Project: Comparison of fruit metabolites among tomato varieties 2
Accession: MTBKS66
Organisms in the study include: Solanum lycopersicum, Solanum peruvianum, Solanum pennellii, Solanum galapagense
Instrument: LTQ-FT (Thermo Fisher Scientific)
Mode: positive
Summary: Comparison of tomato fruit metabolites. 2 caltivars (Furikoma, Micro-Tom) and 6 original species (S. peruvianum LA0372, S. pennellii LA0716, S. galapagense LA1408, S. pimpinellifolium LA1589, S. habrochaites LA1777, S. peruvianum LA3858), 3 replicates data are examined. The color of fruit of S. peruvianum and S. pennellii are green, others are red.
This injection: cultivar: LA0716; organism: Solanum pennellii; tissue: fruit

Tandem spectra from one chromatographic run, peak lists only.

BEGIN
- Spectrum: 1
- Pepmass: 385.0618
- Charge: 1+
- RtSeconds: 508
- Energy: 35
m/z          int
129.1139     18
139.1427     8
147.0049     8
156.9720     7
174.9525     40
192.9541     100
366.7795     10
367.7508     3
END

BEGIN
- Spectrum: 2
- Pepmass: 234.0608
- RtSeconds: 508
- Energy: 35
m/z          int
84.0652      5
94.0979      4
100.0337     8
121.0795     2
162.1408     8
164.1811     5
166.1877     8
169.1700     11
178.2322     10
188.0230     30
190.1741     11
191.1719     8
192.1160     14
193.0855     5
205.9764     47
207.0444     4
216.1596     100
END

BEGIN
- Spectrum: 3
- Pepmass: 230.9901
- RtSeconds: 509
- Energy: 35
m/z          int
124.9850     24
127.1276     7
199.1164     8
203.0503     22
213.1987     100
END

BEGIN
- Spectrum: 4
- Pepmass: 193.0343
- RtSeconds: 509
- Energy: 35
m/z          int
147.0016     14
165.1024     2
174.9770     100
END

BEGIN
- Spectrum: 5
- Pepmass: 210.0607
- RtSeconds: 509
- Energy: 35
m/z          int
174.9947     5
192.9230     100
END

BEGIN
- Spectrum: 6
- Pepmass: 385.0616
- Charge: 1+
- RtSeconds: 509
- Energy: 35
m/z          int
129.1528     12
139.1074     15
146.9817     16
156.9496     5
174.9908     59
192.9965     100
279.0442     2
309.1287     2
316.1859     3
325.7758     5
353.2728     3
366.8403     6
END

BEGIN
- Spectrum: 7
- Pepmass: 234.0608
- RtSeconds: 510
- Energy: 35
m/z          int
96.1144      5
104.0529     6
109.0373     6
128.0250     21
133.0870     4
138.0360     18
142.1625     4
147.0669     19
176.2236     17
180.1196     12
186.1639     4
189.8974     26
192.2141     11
193.1484     21
206.1381     56
215.1509     17
216.0663     100
217.1947     16
END

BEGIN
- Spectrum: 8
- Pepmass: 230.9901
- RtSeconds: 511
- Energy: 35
m/z          int
147.1154     100
149.0033     14
162.1795     47
186.9059     69
195.1679     51
202.9900     19
END

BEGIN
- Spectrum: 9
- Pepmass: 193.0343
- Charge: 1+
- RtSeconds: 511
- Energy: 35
m/z          int
147.1342     9
157.0571     4
161.0322     2
165.1951     4
175.0020     100
END

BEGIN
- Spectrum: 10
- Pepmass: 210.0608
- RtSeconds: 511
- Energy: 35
m/z          int
175.0099     6
192.9355     100
END

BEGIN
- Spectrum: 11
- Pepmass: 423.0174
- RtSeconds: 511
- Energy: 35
m/z          int
185.2343     3
187.1014     3
230.9385     5
249.1551     5
252.2134     3
286.9692     3
317.0276     7
327.1126     6
349.0028     2
354.9127     3
361.2522     10
377.0693     4
378.9213     2
387.1921     3
405.0051     100
414.2133     6
END

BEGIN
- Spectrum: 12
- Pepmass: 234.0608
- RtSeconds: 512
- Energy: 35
m/z          int
97.0180      6
132.0683     9
133.0948     6
138.1660     6
145.1517     8
148.1646     17
171.0706     12
174.0167     11
180.2116     6
190.0493     5
193.1398     6
198.0934     11
200.1700     4
204.1292     11
206.1678     39
207.1600     6
216.1101     100
217.1658     30
END
